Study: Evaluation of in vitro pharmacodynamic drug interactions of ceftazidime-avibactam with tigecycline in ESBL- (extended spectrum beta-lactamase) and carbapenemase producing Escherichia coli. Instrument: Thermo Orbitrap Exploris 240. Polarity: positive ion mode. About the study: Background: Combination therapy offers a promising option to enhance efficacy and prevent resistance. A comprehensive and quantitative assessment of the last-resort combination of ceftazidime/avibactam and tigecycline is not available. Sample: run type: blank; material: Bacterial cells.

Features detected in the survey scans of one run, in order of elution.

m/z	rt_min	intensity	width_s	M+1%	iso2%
476.9132	13.40	6.7e4	11	-	-
798.4056	13.40	4.0e4	13	-	-
148.1160	13.42	9.1e4	51	-	-
240.1421	13.42	4.4e4	36	-	-
167.0814	13.42	4.1e4	106	-	-
180.1018	13.43	3.3e4	34	-	-
122.0824	13.45	3.8e5	6	-	-
269.1494	13.45	3.4e4	6	-	-
253.1545	13.46	3.9e4	56	-	-
599.3067	13.46	3.6e4	6	-	-
341.2068	13.46	3.4e4	44	-	-
74.0963	13.48	3.8e5	6	-	-
122.0784	13.48	1.2e5	24	-	-
76.0941	13.48	4.4e4	78	-	-
231.1338	13.48	4.2e4	133	-	-
584.8012	13.48	3.8e4	18	-	-
610.9841	13.49	3.3e4	7	-	-
68.0493	13.51	3.9e4	43	-	-
684.2017	13.51	3.8e4	25	-	-
285.1191	13.53	5.8e4	18	-	-
117.1385	13.53	3.6e4	7	-	-
565.5661	13.53	3.5e4	11	-	-
170.1286	13.54	3.9e4	56	-	-
528.6225	13.56	4.7e4	6	-	-
468.3891	13.56	3.4e4	20	-	-
154.0974	13.57	5.4e4	45	-	-
106.0683	13.57	3.9e4	33	-	-
141.0657	13.57	3.8e4	18	-	-
74.0963	13.59	4.2e5	9	7	-
230.1498	13.59	4.7e4	42	-	-
241.1182	13.59	4.0e4	64	-	-
227.1222	13.59	3.7e4	45	-	-
147.1684	13.59	3.4e4	7	-	-
148.0774	13.60	9.4e4	36	-	-
797.7377	13.60	4.9e4	9	-	-
166.0973	13.60	3.9e4	33	-	-
371.3154	13.60	3.5e4	20	-	-
200.1644	13.60	3.4e4	12	-	-
132.0653	13.62	1.4e6	11	-	-
70.0656	13.62	6.0e4	6	-	-
